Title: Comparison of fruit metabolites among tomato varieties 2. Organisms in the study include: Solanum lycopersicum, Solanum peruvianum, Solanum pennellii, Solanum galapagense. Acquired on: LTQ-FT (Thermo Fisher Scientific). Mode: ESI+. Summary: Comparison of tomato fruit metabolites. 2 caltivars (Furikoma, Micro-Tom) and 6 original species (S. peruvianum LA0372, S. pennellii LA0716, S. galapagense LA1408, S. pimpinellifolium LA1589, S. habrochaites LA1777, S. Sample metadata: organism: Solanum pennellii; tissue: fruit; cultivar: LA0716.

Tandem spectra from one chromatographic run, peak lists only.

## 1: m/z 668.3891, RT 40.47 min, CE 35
<Mz>247.0760 299.2380 311.3672 369.1666 383.1055 470.5273 471.1775 475.3812 488.0529 488.8314 527.1530</Mz>
<ab>2 4 3 5 3 12 100 4 10 46 3</ab>

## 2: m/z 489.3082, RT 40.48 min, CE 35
<Mz>187.0178 242.2181 279.9763 320.8972 326.1123 354.4023 360.7186 364.9762 394.3668 407.7910 410.0818 411.4552 414.1324 429.0518 431.3188 443.3862 453.5069 456.7272 467.2907 471.2664 472.2871 479.8968</Mz>
<ab>18 25 34 14 28 17 75 16 20 25 27 56 21 97 23 31 49 20 39 100 37 41</ab>

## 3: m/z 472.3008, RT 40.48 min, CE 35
<Mz>196.9626 198.0698 212.2044 215.2013 216.2320 264.2953 281.0943 282.1515 295.8973 299.0399 300.1508 311.2796 352.1982 369.3966 370.1821 383.0334 384.1382 412.4485 449.8602 454.2639 455.0789 462.6949</Mz>
<ab>87 58 3 8 9 2 11 12 4 48 61 5 10 42 100 11 43 3 3 4 5 8</ab>

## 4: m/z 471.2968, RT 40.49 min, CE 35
<Mz>196.9730 211.0512 215.2098 263.1880 281.1052 299.0974 342.2225 350.1896 350.9598 369.2350 383.2517</Mz>
<ab>100 5 9 3 11 77 4 2 14 99 38</ab>

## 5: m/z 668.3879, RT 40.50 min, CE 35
<Mz>298.9625 369.1820 470.4838 471.1125 475.3231 487.6663 488.7873 650.3568</Mz>
<ab>8 3 8 100 3 10 40 3</ab>

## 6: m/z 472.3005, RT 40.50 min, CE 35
<Mz>155.1224 197.0204 198.1401 211.9884 215.1223 216.2417 281.2957 282.1071 283.0281 299.1535 300.1507 343.7665 351.0029 351.9138 369.1211 370.1434 383.0993 384.2138 391.4628 431.2541 454.2004 462.7793</Mz>
<ab>2 92 47 4 7 3 11 13 4 40 61 6 6 19 40 100 5 49 3 2 7 8</ab>

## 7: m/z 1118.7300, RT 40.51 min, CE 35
<Mz>429.5132 609.6852 797.5863 835.9127 1008.3828 1060.6848 1072.3879</Mz>
<ab>100 39 23 30 73 9 17</ab>

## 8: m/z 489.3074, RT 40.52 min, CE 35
<Mz>193.1364 199.2479 314.7354 319.0717 320.8919 345.0381 367.2309 378.3042 387.0460 400.9951 403.8747 415.2990 429.3150 435.2219 443.3269 444.8244 461.7137 471.3253 475.1394 478.3692 480.4024 481.3451</Mz>
<ab>19 16 18 17 63 31 34 23 14 22 27 50 36 14 18 17 44 100 45 14 19 15</ab>

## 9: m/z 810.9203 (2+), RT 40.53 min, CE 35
<Mz>308.2447 439.3088 666.0195 680.0789 680.9294 722.7446 727.4658 728.5604 736.5370 737.4882 787.8425 788.6489 793.1995 793.9538 994.4280 995.5894 1065.4233 1066.5365 1164.5227 1165.5103 1221.5496 1222.4888</Mz>
<ab>3 3 15 54 10 13 5 2 100 10 12 12 7 5 4 3 9 4 18 11 8 6</ab>

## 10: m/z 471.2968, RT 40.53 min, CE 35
<Mz>197.0811 211.0004 214.9941 263.2915 281.0947 299.1999 342.2506 343.3157 350.3277 350.9673 369.1454 383.1156 453.1819 461.3440</Mz>
<ab>100 6 6 3 12 76 3 2 4 15 100 40 3 2</ab>

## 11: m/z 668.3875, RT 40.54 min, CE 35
<Mz>197.1652 299.1931 308.8804 369.1249 469.6733 470.5234 471.1418 475.1013 488.3017 489.0172 599.8656 650.2905</Mz>
<ab>3 4 2 4 2 9 100 12 24 13 2 6</ab>

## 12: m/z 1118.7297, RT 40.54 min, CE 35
<Mz>366.1784 428.9547 486.3031 503.4648 511.1907 515.0505 583.4215 609.0074 610.1885 664.1177 718.3074 743.4329 828.3617 832.2802 956.0264 990.8771 1056.5690</Mz>
<ab>72 10 17 22 25 22 11 15 58 13 41 100 68 37 43 45 64</ab>

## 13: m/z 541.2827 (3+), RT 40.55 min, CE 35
<Mz>474.9646 482.0668 491.3734 497.7448 509.6492 525.6677 582.6481 626.3671 680.0155 736.2875 736.9256</Mz>
<ab>3 2 20 4 16 11 2 3 8 100 75</ab>

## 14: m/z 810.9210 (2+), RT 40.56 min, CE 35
<Mz>308.3164 666.0005 679.7572 680.4485 682.1754 722.3431 723.1039 727.6682 736.2421 736.9401 788.0746 792.6633 793.4584 794.3496 801.5453 994.4665 1065.4202 1066.4401 1164.5079 1165.4690 1221.5308 1222.5687</Mz>
<ab>4 20 53 39 3 14 13 5 100 78 23 4 11 5 6 7 12 5 26 19 10 7</ab>

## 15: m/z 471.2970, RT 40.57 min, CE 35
<Mz>154.9734 197.0487 211.0183 215.1961 271.2445 280.9777 299.1467 303.2822 306.0894 313.7659 322.0726 330.3430 331.0924 333.3402 341.1773 343.2160 350.9356 369.1260 383.1442 452.7537 462.1319 462.8242</Mz>
<ab>3 100 9 6 4 10 73 3 4 3 3 4 6 4 3 6 15 99 40 6 19 5</ab>

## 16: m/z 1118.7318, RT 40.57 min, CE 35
<Mz>436.1972 609.1970 610.2576 666.4614 681.4003 740.1874 1016.2747 1042.3999 1060.4001 1100.3479</Mz>
<ab>9 100 58 39 22 37 14 13 13 18</ab>

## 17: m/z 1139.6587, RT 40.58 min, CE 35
<Mz>1010.4641 1053.5493 1081.5334 1082.6024 1111.6553 1121.5491</Mz>
<ab>3 2 100 3 3 38</ab>

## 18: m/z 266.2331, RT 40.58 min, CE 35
<Mz>138.0057 166.0712 167.1457 173.9130 201.9621 222.2095 223.0445 223.8839 224.9192 238.0149 249.1904</Mz>
<ab>3 11 9 11 64 2 3 3 2 100 50</ab>

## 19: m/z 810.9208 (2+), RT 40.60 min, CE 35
<Mz>308.2403 456.3656 665.9835 679.9947 680.8620 722.6027 728.0125 736.5070 737.3854 788.0547 788.9556 793.0821 793.9140 801.7217 994.4547 1065.4437 1066.4791 1164.4490 1165.5100 1221.4978 1222.5392 1223.5083</Mz>
<ab>3 3 17 52 8 15 4 100 19 19 2 6 5 5 3 6 3 17 7 8 6 2</ab>

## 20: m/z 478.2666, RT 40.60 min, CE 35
<Mz>196.9356 219.1332 267.0439 319.3484 321.1119 338.2524 350.1815 350.7971 353.9405 354.6771 397.3187 442.2459 442.9066</Mz>
<ab>6 3 5 6 2 32 69 23 3 37 3 36 100</ab>

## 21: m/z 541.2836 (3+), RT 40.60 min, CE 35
<Mz>491.3355 497.9612 509.6845 525.6815 582.9146 679.8019 680.4963 736.5342 737.3514</Mz>
<ab>16 4 9 6 2 3 2 100 4</ab>

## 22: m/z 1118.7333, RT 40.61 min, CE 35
<Mz>429.4558 449.2589 486.2194 583.3356 610.2986 681.3633 977.8630 997.3042 1073.5686</Mz>
<ab>52 59 30 66 51 86 20 33 100</ab>

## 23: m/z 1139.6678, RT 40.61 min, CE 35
<Mz>1010.4219 1053.5004 1081.5275 1082.6006 1111.6331 1121.6019</Mz>
<ab>5 2 100 3 4 39</ab>

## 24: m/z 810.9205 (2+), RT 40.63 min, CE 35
<Mz>665.7507 666.4506 679.8047 680.4523 722.3516 722.9772 727.8600 736.3080 736.9771 787.9329 788.7567 792.8335 793.6205 801.3541 994.3887 1065.4758 1066.5359 1164.4756 1165.5656 1166.5137 1221.4895 1222.4702</Mz>
<ab>13 11 56 46 14 10 15 100 97 28 6 11 11 4 9 11 7 33 12 5 13 8</ab>

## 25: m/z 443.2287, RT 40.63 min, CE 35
<Mz>127.0604 128.1448 196.9916 239.1167 266.9009 285.1575 318.3190 323.2656 354.9193 380.4234 397.2154 398.4292 407.4439 425.2731 426.5078 433.6790</Mz>
<ab>22 3 100 5 28 3 2 18 5 5 18 3 3 6 3 6</ab>

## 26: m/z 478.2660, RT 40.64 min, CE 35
<Mz>196.9215 219.2753 267.0540 319.3055 337.1852 338.1893 338.7946 350.2373 350.8640 354.2040 354.8373 397.4501 442.1780 442.8806</Mz>
<ab>4 3 5 3 2 32 4 61 9 7 23 4 16 100</ab>

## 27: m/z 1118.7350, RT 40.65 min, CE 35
<Mz>496.5180 609.6076 610.2828 823.4868 946.6620 956.1038 1075.5112 1100.9709</Mz>
<ab>30 100 33 20 40 6 17 6</ab>

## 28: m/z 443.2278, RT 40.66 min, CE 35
<Mz>127.1674 167.1508 196.9991 207.1980 235.7949 246.2982 261.1694 266.7910 273.2451 285.2089 317.3192 323.2769 324.3562 368.9342 369.8639 397.0723 414.9469 419.9768 425.5016</Mz>
<ab>38 2 100 6 4 2 4 29 2 9 2 12 5 4 5 26 5 3 4</ab>

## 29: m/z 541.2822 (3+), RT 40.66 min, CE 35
<Mz>491.3607 497.7021 509.6819 525.5059 680.0552 736.5563</Mz>
<ab>12 3 10 6 5 100</ab>

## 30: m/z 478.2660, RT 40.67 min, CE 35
<Mz>196.9608 219.1222 267.0232 319.2628 321.0916 338.3380 350.3494 353.9453 354.8219 442.2303 442.9160</Mz>
<ab>3 4 4 7 2 33 77 4 28 13 100</ab>

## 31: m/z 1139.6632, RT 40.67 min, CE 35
<Mz>1010.5386 1053.6066 1081.5154 1082.6035 1111.5432 1121.5742</Mz>
<ab>4 2 100 2 3 39</ab>

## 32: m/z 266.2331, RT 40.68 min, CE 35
<Mz>138.0204 166.0754 167.1460 173.9968 175.1645 201.9825 203.1001 221.1550 222.7669 237.9160 238.9386 248.9390 251.0019</Mz>
<ab>5 9 5 7 2 56 3 2 4 100 3 26 2</ab>

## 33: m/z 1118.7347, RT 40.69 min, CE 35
<Mz>388.2038 398.0576 429.3879 528.6206 609.1526 610.3386 682.4166 835.3241 900.7654 908.4132 956.5260 989.2687 1005.8677 1013.3876 1100.4797</Mz>
<ab>10 37 45 26 100 47 33 31 31 30 48 46 11 47 41</ab>

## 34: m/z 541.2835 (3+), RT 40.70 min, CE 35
<Mz>491.3489 497.8265 509.7364 525.6866 582.8511 680.0068 736.0556 736.6732</Mz>
<ab>13 3 10 7 2 4 3 100</ab>

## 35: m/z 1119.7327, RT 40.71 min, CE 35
<Mz>431.5171 486.5472 575.6106 609.7841 611.5814 614.1764 668.4428 682.4401 957.2671 1055.5221 1083.1582</Mz>
<ab>28 55 25 100 74 15 30 58 63 39 9</ab>

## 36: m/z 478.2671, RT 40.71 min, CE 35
<Mz>196.9006 219.1177 267.1149 313.2385 319.3569 321.1281 338.2911 350.4031 354.6641 397.2771 442.3679 443.0563</Mz>
<ab>2 6 4 2 8 2 37 100 17 3 13 54</ab>

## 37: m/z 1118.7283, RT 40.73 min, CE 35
<Mz>397.1251 398.1925 428.9654 486.3760 609.2983 610.1892 666.6317 667.4945 682.1703 815.7911 999.1106 1100.6409</Mz>
<ab>22 12 100 9 53 40 29 29 12 13 28 15</ab>

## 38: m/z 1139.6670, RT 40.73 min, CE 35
<Mz>1010.5009 1053.5615 1081.5585 1082.5162 1111.5291 1121.5518</Mz>
<ab>4 3 100 3 3 39</ab>

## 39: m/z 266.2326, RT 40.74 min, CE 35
<Mz>138.0063 166.0319 167.1034 174.0113 202.0196 223.0648 237.9798 249.1753 251.0276</Mz>
<ab>3 9 7 6 66 3 100 41 2</ab>

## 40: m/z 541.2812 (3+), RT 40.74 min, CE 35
<Mz>491.3023 497.7248 509.7208 525.5627 626.3905 680.0832 736.5407 737.4406</Mz>
<ab>14 3 10 6 2 4 100 5</ab>

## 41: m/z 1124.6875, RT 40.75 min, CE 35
<Mz>864.5366 994.5797 995.6855 1038.6331 1065.7539 1066.6337 1067.5802 1096.7717 1105.8381 1106.6991</Mz>
<ab>2 3 8 4 50 100 4 3 13 26</ab>

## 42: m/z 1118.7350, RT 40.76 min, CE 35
<Mz>353.3376 609.4046 610.4358 689.1293 760.5343 804.9420 839.6334 922.4659 924.4739 956.5886 1020.5475 1051.4131 1061.8396</Mz>
<ab>5 18 29 19 11 7 28 11 11 13 28 100 12</ab>

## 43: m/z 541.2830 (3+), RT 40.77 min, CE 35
<Mz>491.4069 497.8578 509.6967 525.7606 680.0515 736.5038 737.3719</Mz>
<ab>13 3 9 5 5 100 4</ab>

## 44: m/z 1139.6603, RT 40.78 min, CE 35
<Mz>1010.6255 1053.5371 1081.5388 1082.6490 1111.6108 1121.6028</Mz>
<ab>3 3 100 3 3 41</ab>

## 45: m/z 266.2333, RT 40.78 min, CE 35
<Mz>166.1479 167.1058 174.0092 202.0624 222.1927 223.0439 238.0023 249.0181</Mz>
<ab>12 9 8 51 2 5 100 51</ab>

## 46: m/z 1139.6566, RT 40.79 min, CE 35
<Mz>1010.4985 1053.5437 1081.5765 1082.5010 1111.5149 1121.5770</Mz>
<ab>4 3 100 3 2 38</ab>

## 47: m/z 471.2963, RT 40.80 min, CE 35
<Mz>155.0786 169.0388 197.0347 210.9994 215.1664 281.1604 285.2015 295.1965 299.0591 303.0090 304.3260 305.2773 330.3317 331.2665 333.2441 350.9280 369.1982 383.1487 403.9156 430.2323 453.2868 461.9181</Mz>
<ab>8 5 90 9 10 14 7 2 76 5 2 3 6 3 4 16 100 54 2 4 5 5</ab>

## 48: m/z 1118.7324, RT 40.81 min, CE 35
<Mz>327.1318 429.5224 430.3280 496.4254 526.1331 609.3627 610.3185 900.3047 1037.3719 1091.4401</Mz>
<ab>13 8 26 13 10 100 65 15 10 4</ab>

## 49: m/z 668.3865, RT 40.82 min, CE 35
<Mz>197.1579 299.1267 303.2302 369.2324 442.0585 462.4803 470.4280 471.1007 475.3221 488.5905 489.3595 494.3618 558.2786 570.5234 650.3167 651.1679</Mz>
<ab>2 7 3 3 4 3 11 100 4 45 4 2 2 3 6 2</ab>

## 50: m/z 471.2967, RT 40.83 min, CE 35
<Mz>155.1111 196.9591 210.9895 215.1250 263.2480 281.1537 285.0360 299.0266 350.7497 369.1452 383.2439 453.2332 461.9400 462.7182</Mz>
<ab>9 97 7 11 3 9 5 77 10 100 38 2 3 2</ab>

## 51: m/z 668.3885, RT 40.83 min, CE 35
<Mz>299.1866 369.1563 387.0109 470.4666 471.0802 475.3163 488.0955 488.7969 529.0500 608.4745 632.7392</Mz>
<ab>17 4 3 25 100 3 10 36 3 3 2</ab>

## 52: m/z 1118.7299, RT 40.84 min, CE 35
<Mz>397.1078 429.7916 577.5894 609.2647 610.2469 666.2761 682.2152 723.2396 901.3931 1058.7058 1100.4186</Mz>
<ab>21 50 77 25 100 12 40 12 37 46 34</ab>

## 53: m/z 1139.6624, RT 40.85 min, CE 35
<Mz>1010.5015 1053.5173 1081.5355 1082.5020 1111.6006 1121.5625</Mz>
<ab>5 3 100 3 3 39</ab>

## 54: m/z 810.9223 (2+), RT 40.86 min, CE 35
<Mz>308.2632 538.3229 666.0071 666.9907 680.0558 680.8458 722.5515 727.6125 736.5474 737.3991 788.1054 789.0427 793.1365 793.8344 801.8139 994.5078 1065.3596 1066.3888 1164.4194 1165.5676 1221.4290 1222.6194</Mz>
<ab>3 3 12 3 47 8 13 3 100 12 21 3 9 3 5 4 8 4 16 12 8 5</ab>

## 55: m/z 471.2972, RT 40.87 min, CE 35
<Mz>155.1456 196.9817 211.1000 215.1476 238.8899 280.8130 285.1622 299.0890 342.8500 350.9569 369.1304 383.2691 453.2308</Mz>
<ab>11 100 6 13 2 9 3 79 2 17 92 35 2</ab>

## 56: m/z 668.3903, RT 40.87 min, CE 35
<Mz>299.0972 470.9728 475.2905 487.9036 649.9497</Mz>
<ab>10 100 4 5 3</ab>

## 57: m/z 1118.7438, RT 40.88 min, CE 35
<Mz>429.3459 430.3621 448.2690 596.1525 609.4326 610.3597 635.5343 702.0511 760.7847 908.8516 956.6265 1016.7930 1052.5845 1074.5411</Mz>
<ab>28 17 4 18 100 19 4 18 13 18 9 11 14 21</ab>

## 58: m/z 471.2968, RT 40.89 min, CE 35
<Mz>155.1851 196.9607 211.1140 215.0620 263.2100 280.9685 285.1238 299.1880 350.7949 369.2442 383.1593 389.3224 462.0831</Mz>
<ab>9 100 7 9 2 13 6 77 14 93 44 2 3</ab>

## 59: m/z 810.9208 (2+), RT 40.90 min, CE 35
<Mz>308.3029 439.1378 666.0728 680.0855 680.9368 722.6213 727.3377 728.0707 736.5652 737.3990 787.8082 788.5809 793.2004 794.0020 801.5977 994.3564 1065.4336 1066.5695 1164.5300 1165.5488 1221.5631 1222.5673</Mz>
<ab>3 2 17 58 7 13 3 5 100 10 12 12 9 4 3 4 6 4 18 10 8 5</ab>

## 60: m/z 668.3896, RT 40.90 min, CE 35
<Mz>299.0978 369.1447 383.2023 470.4697 471.1849 475.2657 488.5591 650.2541</Mz>
<ab>24 7 3 19 100 5 31 3</ab>

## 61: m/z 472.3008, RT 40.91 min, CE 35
<Mz>155.0111 156.0889 196.9718 198.0778 211.1673 214.9656 280.8478 281.9474 285.1362 286.1068 299.1234 300.0869 332.1351 351.1499 351.8893 369.2103 370.1792 383.3217 384.3122 412.4448 454.3652 462.4892</Mz>
<ab>11 5 71 55 5 9 12 14 5 5 56 79 7 5 12 39 100 14 61 6 7 9</ab>

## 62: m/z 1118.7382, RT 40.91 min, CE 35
<Mz>367.0974 429.1620 430.3714 448.3026 609.2734 610.1783 680.8439 793.6675 830.2734 995.3076 1040.2380 1048.7102</Mz>
<ab>37 13 18 13 45 100 7 5 16 10 9 7</ab>

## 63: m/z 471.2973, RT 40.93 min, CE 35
<Mz>155.1150 196.9844 211.0719 215.1144 263.1440 281.0826 285.2439 295.1035 299.1724 350.8775 364.9816 369.1700 383.2223</Mz>
<ab>8 100 9 13 2 13 7 2 79 20 2 95 46</ab>
